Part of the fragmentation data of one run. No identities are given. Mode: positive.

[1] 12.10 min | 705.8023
649.4120:35 686.8057:119 687.1370:91 687.4682:51 687.8138:34 705.7994:999

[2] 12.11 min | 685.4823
157.1033:999 380.2490:625 438.2826:580 447.2924:770 467.3116:755 683.4428:839

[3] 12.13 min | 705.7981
452.7845:24 686.8001:34 687.1299:36 687.4708:41 690.1271:57 690.4680:57 690.7887:28 705.7986:999

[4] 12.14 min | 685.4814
389.2563:314 438.2934:367 447.2858:318 679.4703:726 683.4312:999

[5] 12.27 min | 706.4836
380.2522:23 438.2919:33 467.3108:22 690.1279:43 690.4716:38 690.8036:24 706.4814:999

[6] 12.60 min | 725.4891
135.0047:47 475.2866:51 685.4404:76 706.4695:57 709.4661:54 722.4659:48 725.4890:999

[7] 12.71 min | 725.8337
409.2697:40 438.2841:20 554.3699:18 685.4374:45 686.4371:24 725.8284:999

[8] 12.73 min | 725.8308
438.2871:20 467.3083:21 685.4398:56 686.4481:17 725.8317:999

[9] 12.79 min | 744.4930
394.2411:48 725.4982:68 725.8405:71 726.1721:57 728.8223:63 729.1535:94 744.4995:999

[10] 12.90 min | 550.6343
282.3171:102 550.6265:999

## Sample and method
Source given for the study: food metagenome
MS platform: maXis
Method: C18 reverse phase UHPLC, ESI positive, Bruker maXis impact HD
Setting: solid material, frozen
Extract: ethanol-water (19:1)
Material: Cheese_cow_soft_not_bloomy
Dataset: GFOP - Food - Beverage - Data set 1
